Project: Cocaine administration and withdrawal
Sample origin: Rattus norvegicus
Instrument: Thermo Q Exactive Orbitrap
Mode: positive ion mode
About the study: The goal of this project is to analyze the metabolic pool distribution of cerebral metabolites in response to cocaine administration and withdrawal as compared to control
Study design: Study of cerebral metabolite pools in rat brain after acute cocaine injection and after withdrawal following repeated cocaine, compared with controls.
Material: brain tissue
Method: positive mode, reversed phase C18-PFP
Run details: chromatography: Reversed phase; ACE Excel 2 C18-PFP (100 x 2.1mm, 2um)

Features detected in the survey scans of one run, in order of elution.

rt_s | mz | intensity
25 | 97.1 | 4.2e4
31 | 154.7 | 1.2e5
32 | 308.3 | 5.1e4
32 | 231.0 | 4.6e4
33 | 194.8 | 1.2e5
33 | 161.1 | 5.9e4
33 | 304.0 | 5.7e4
33 | 318.6 | 4.7e4
33 | 551.4 | 2.9e4
33 | 332.7 | 2.9e4
33 | 423.6 | 2.7e4
33 | 303.0 | 2.7e4
33 | 459.2 | 2.6e4
33 | 251.1 | 1.1e5
33 | 134.1 | 8.6e4
33 | 401.5 | 5.7e4
33 | 638.6 | 4.1e4
33 | 514.9 | 3.9e4
33 | 418.4 | 3.6e4
33 | 435.5 | 3.3e4
33 | 662.2 | 3.0e4
33 | 268.8 | 3.0e4
33 | 246.2 | 2.9e4
33 | 286.7 | 2.6e4
34 | 120.2 | 1.2e5
34 | 248.8 | 1.0e5
34 | 247.9 | 7.8e4
34 | 184.2 | 6.8e4
34 | 431.5 | 4.4e4
34 | 480.1 | 4.1e4
34 | 86.3 | 3.9e4
34 | 416.6 | 3.8e4
34 | 306.7 | 3.7e4
34 | 249.9 | 3.4e4
34 | 529.1 | 3.3e4
34 | 472.8 | 3.1e4
34 | 319.7 | 3.1e4
34 | 446.1 | 3.0e4
34 | 438.7 | 3.0e4
34 | 553.0 | 2.9e4
34 | 256.1 | 2.7e4
34 | 192.9 | 1.0e5
34 | 402.5 | 7.7e4
34 | 262.8 | 6.1e4
34 | 400.5 | 5.6e4
34 | 415.6 | 5.4e4
34 | 304.6 | 5.4e4
34 | 260.8 | 5.0e4
34 | 254.9 | 4.6e4
34 | 558.4 | 4.4e4
34 | 263.9 | 3.3e4
34 | 473.1 | 3.3e4
34 | 728.0 | 3.3e4
34 | 487.1 | 3.2e4
34 | 432.4 | 3.2e4
34 | 445.1 | 3.0e4
34 | 840.0 | 2.8e4
34 | 425.2 | 2.8e4
34 | 262.0 | 2.6e4
34 | 674.7 | 2.6e4
34 | 265.2 | 1.1e5
34 | 184.8 | 6.8e4
34 | 400.2 | 5.8e4
34 | 601.3 | 4.7e4
34 | 585.0 | 3.6e4
34 | 429.1 | 3.4e4
34 | 437.7 | 3.1e4
34 | 529.9 | 3.1e4
34 | 474.6 | 2.8e4
34 | 372.1 | 2.8e4
34 | 536.3 | 2.7e4
35 | 301.0 | 5.7e4
35 | 414.4 | 4.3e4
35 | 530.9 | 3.0e4
35 | 413.2 | 2.8e4
35 | 428.1 | 2.7e4
35 | 417.7 | 2.7e4
35 | 513.8 | 2.9e4
36 | 215.2 | 4.1e4
36 | 224.2 | 3.5e4
36 | 456.8 | 2.7e4
36 | 288.7 | 2.7e4
36 | 298.3 | 3.7e4
36 | 112.3 | 3.3e4
36 | 649.6 | 3.2e4
36 | 662.9 | 4.9e4
36 | 828.4 | 2.8e4
36 | 590.8 | 2.7e4
36 | 428.8 | 2.7e4
36 | 733.7 | 2.7e4
37 | 171.0 | 1.2e5
37 | 630.7 | 8.1e4
37 | 594.7 | 7.6e4
37 | 394.7 | 7.2e4
37 | 435.9 | 4.7e4
37 | 530.6 | 4.1e4
37 | 959.5 | 3.8e4
37 | 374.9 | 3.7e4
37 | 886.1 | 3.5e4
37 | 192.3 | 3.4e4
37 | 328.8 | 2.9e4
37 | 520.9 | 2.6e4
37 | 410.8 | 1.2e5
37 | 562.7 | 1.2e5
37 | 159.1 | 7.8e4
37 | 310.8 | 7.6e4
37 | 630.1 | 7.3e4
37 | 782.3 | 7.0e4
37 | 209.1 | 5.7e4
37 | 603.7 | 5.4e4
37 | 716.7 | 5.3e4
37 | 850.2 | 5.2e4
37 | 571.7 | 5.1e4
37 | 292.9 | 4.6e4
37 | 707.7 | 4.5e4
37 | 604.9 | 4.2e4
37 | 619.9 | 4.1e4
37 | 866.1 | 4.0e4
37 | 598.9 | 3.9e4
37 | 740.4 | 3.9e4
37 | 639.9 | 3.8e4
37 | 748.5 | 3.7e4
37 | 512.9 | 3.3e4
37 | 956.7 | 2.9e4
37 | 704.8 | 2.9e4
38 | 510.6 | 1.2e5
38 | 426.7 | 1.2e5
38 | 478.8 | 1.1e5
38 | 578.7 | 1.1e5
38 | 85.1 | 1.0e5
38 | 714.6 | 9.5e4
38 | 646.6 | 8.7e4
38 | 109.0 | 8.3e4
38 | 798.5 | 7.3e4
38 | 442.7 | 6.7e4
38 | 698.6 | 6.4e4
38 | 580.4 | 6.3e4
38 | 671.8 | 5.9e4
38 | 648.6 | 5.5e4
38 | 614.8 | 5.3e4
38 | 682.5 | 5.3e4
38 | 595.9 | 5.1e4
38 | 746.6 | 5.0e4
38 | 655.7 | 4.9e4
38 | 687.7 | 4.8e4
38 | 755.8 | 4.6e4
38 | 626.7 | 4.2e4
38 | 616.8 | 4.2e4
38 | 496.7 | 4.2e4
38 | 537.8 | 4.1e4
38 | 589.6 | 4.1e4
38 | 621.1 | 4.1e4
38 | 732.6 | 3.9e4
38 | 651.8 | 3.9e4
38 | 544.6 | 3.8e4
38 | 775.8 | 3.5e4
38 | 743.0 | 3.2e4
38 | 599.2 | 2.9e4
38 | 844.4 | 2.9e4
38 | 587.8 | 8.6e4
38 | 546.6 | 7.5e4
38 | 300.0 | 7.0e4
38 | 526.7 | 6.8e4
38 | 730.5 | 6.6e4
38 | 535.7 | 6.5e4
38 | 564.7 | 6.1e4
38 | 451.9 | 5.9e4
38 | 882.0 | 5.7e4
38 | 200.2 | 5.5e4
38 | 462.9 | 5.4e4
38 | 519.8 | 5.3e4
38 | 723.6 | 5.3e4
38 | 878.6 | 4.9e4
38 | 467.8 | 4.9e4
38 | 344.8 | 4.7e4
38 | 689.7 | 4.2e4
38 | 899.4 | 4.2e4
38 | 383.9 | 4.1e4
38 | 972.4 | 4.1e4
38 | 675.4 | 3.6e4
38 | 521.9 | 3.6e4
38 | 360.8 | 3.5e4
38 | 528.6 | 3.4e4
38 | 992.6 | 3.3e4
38 | 891.9 | 3.2e4
38 | 803.2 | 2.6e4
38 | 280.8 | 1.2e5
38 | 232.1 | 1.2e5
38 | 919.1 | 1.1e5
38 | 208.1 | 1.0e5
38 | 992.0 | 8.7e4
38 | 880.7 | 7.2e4
38 | 824.9 | 7.2e4
38 | 948.5 | 7.1e4
38 | 838.1 | 7.0e4
38 | 700.6 | 6.9e4
38 | 800.5 | 6.9e4
38 | 874.5 | 6.9e4
38 | 833.8 | 6.8e4
38 | 585.5 | 6.7e4
38 | 901.4 | 6.7e4
38 | 712.4 | 6.7e4
38 | 725.1 | 6.4e4
38 | 924.3 | 6.3e4
38 | 923.1 | 6.2e4
38 | 956.0 | 6.1e4
38 | 780.2 | 6.1e4
38 | 857.0 | 6.1e4
38 | 734.4 | 6.1e4
38 | 516.0 | 6.1e4
38 | 660.0 | 6.0e4
38 | 691.5 | 6.0e4
38 | 568.2 | 6.0e4
38 | 831.3 | 6.0e4
38 | 882.7 | 5.9e4
38 | 739.1 | 5.9e4
38 | 973.3 | 5.9e4
38 | 942.5 | 5.8e4
38 | 886.9 | 5.8e4
38 | 900.3 | 5.8e4
38 | 870.0 | 5.8e4
38 | 512.0 | 5.8e4
38 | 573.6 | 5.8e4
38 | 779.0 | 5.6e4
38 | 596.5 | 5.4e4
38 | 785.6 | 5.4e4
38 | 760.7 | 5.4e4
38 | 894.9 | 5.4e4
38 | 937.9 | 5.3e4
38 | 984.4 | 5.3e4
38 | 873.5 | 5.3e4
38 | 644.7 | 5.2e4
38 | 928.8 | 5.2e4
38 | 633.2 | 5.1e4
38 | 693.1 | 5.1e4
38 | 601.9 | 5.1e4
38 | 766.8 | 5.1e4
38 | 550.6 | 5.1e4
38 | 545.0 | 5.1e4
38 | 805.2 | 5.1e4
38 | 218.1 | 5.0e4
38 | 986.3 | 5.0e4
38 | 930.0 | 5.0e4
38 | 877.7 | 5.0e4
38 | 926.7 | 4.9e4
38 | 697.6 | 4.8e4
38 | 544.0 | 4.8e4
38 | 621.8 | 4.8e4
38 | 559.3 | 4.8e4
38 | 751.0 | 4.8e4
38 | 503.7 | 4.8e4
38 | 809.5 | 4.8e4
38 | 932.6 | 4.7e4
38 | 889.7 | 4.6e4
38 | 578.1 | 4.6e4
38 | 817.3 | 4.6e4
38 | 995.4 | 4.6e4
38 | 922.0 | 4.5e4
38 | 894.4 | 4.4e4
38 | 710.5 | 4.4e4
38 | 812.1 | 4.4e4
38 | 860.3 | 4.3e4
38 | 807.1 | 4.3e4
38 | 890.5 | 4.2e4
38 | 829.3 | 4.2e4
38 | 787.6 | 4.1e4
38 | 619.4 | 4.1e4
38 | 593.7 | 4.1e4
38 | 859.3 | 4.1e4
38 | 549.6 | 4.0e4
38 | 631.8 | 4.0e4
38 | 708.6 | 3.9e4
38 | 773.7 | 3.9e4
38 | 591.4 | 3.9e4
38 | 369.2 | 3.9e4
38 | 617.7 | 3.8e4
38 | 784.6 | 3.8e4
38 | 628.7 | 3.7e4
38 | 612.7 | 3.7e4
38 | 627.5 | 3.7e4
38 | 541.0 | 3.7e4
38 | 670.9 | 3.5e4
38 | 502.8 | 3.4e4
38 | 654.7 | 3.3e4
38 | 534.0 | 3.3e4
38 | 810.2 | 3.3e4
38 | 678.0 | 3.3e4
38 | 577.2 | 3.1e4
38 | 566.8 | 3.1e4
38 | 819.8 | 3.0e4
38 | 636.6 | 2.9e4
38 | 665.6 | 2.9e4
38 | 529.9 | 2.8e4
38 | 727.1 | 2.8e4
38 | 499.9 | 2.8e4
38 | 508.2 | 2.8e4
39 | 962.5 | 9.3e4
39 | 952.2 | 9.0e4
39 | 892.5 | 7.8e4
39 | 843.0 | 7.8e4
39 | 854.5 | 7.1e4
39 | 745.9 | 7.0e4
39 | 906.2 | 7.0e4
39 | 969.7 | 7.0e4
39 | 917.6 | 6.9e4
39 | 852.3 | 6.9e4
39 | 988.8 | 6.9e4
39 | 967.0 | 6.8e4
39 | 227.2 | 6.6e4
39 | 701.3 | 6.5e4
39 | 848.6 | 6.2e4
39 | 862.8 | 6.1e4
39 | 602.7 | 6.0e4
39 | 753.1 | 5.9e4
39 | 725.7 | 5.7e4
39 | 999.6 | 5.6e4
39 | 870.7 | 5.5e4
39 | 743.6 | 5.5e4
39 | 652.9 | 5.4e4
39 | 806.6 | 5.3e4
39 | 813.2 | 5.3e4
39 | 821.6 | 5.2e4
39 | 765.8 | 5.2e4
39 | 939.2 | 5.2e4
39 | 964.3 | 5.1e4
39 | 615.8 | 5.0e4
39 | 957.5 | 5.0e4
39 | 731.3 | 5.0e4
39 | 968.7 | 5.0e4
39 | 880.2 | 5.0e4
39 | 859.8 | 4.9e4
39 | 975.2 | 4.9e4
39 | 797.2 | 4.9e4
39 | 607.8 | 4.9e4
39 | 537.1 | 4.9e4
39 | 837.2 | 4.5e4
39 | 676.3 | 4.5e4
39 | 735.0 | 4.4e4
39 | 997.9 | 4.4e4
39 | 799.7 | 4.4e4
39 | 759.2 | 4.4e4
39 | 757.1 | 4.4e4
39 | 666.7 | 4.4e4
39 | 673.6 | 4.3e4
39 | 847.6 | 4.3e4
39 | 851.5 | 4.3e4
39 | 820.5 | 4.2e4
39 | 642.5 | 4.2e4
39 | 891.4 | 4.2e4
39 | 908.7 | 4.2e4
39 | 728.8 | 4.1e4
39 | 967.6 | 4.1e4
39 | 489.7 | 4.1e4
39 | 548.6 | 4.1e4
39 | 990.9 | 4.1e4
39 | 867.5 | 4.1e4
39 | 964.8 | 4.1e4
39 | 487.9 | 4.0e4
39 | 983.7 | 3.9e4
39 | 815.5 | 3.9e4
39 | 738.4 | 3.9e4
39 | 912.0 | 3.9e4
39 | 755.1 | 3.6e4
39 | 913.3 | 3.6e4
39 | 562.0 | 3.5e4
39 | 853.7 | 3.5e4
39 | 712.8 | 3.5e4
39 | 845.6 | 3.5e4
39 | 182.1 | 3.5e4
39 | 554.1 | 3.5e4
39 | 777.9 | 3.4e4
39 | 777.0 | 3.3e4
39 | 774.9 | 3.2e4
39 | 769.5 | 3.1e4
39 | 925.0 | 3.1e4
39 | 873.9 | 3.0e4
39 | 572.7 | 2.9e4
39 | 772.0 | 2.8e4
39 | 844.7 | 2.8e4
39 | 600.3 | 2.8e4
39 | 318.2 | 1.0e5
39 | 315.9 | 9.5e4
39 | 736.2 | 9.4e4
39 | 539.3 | 8.0e4
39 | 238.2 | 7.8e4
39 | 337.2 | 7.5e4
39 | 497.7 | 7.1e4
39 | 864.7 | 7.1e4
39 | 978.1 | 7.0e4
39 | 909.6 | 6.8e4
39 | 821.9 | 6.6e4
39 | 283.1 | 6.4e4
39 | 996.3 | 6.1e4
39 | 958.2 | 6.1e4
39 | 950.8 | 6.0e4
39 | 686.2 | 5.9e4
39 | 784.2 | 5.8e4
39 | 715.7 | 5.7e4
39 | 532.9 | 5.7e4
39 | 933.1 | 5.6e4
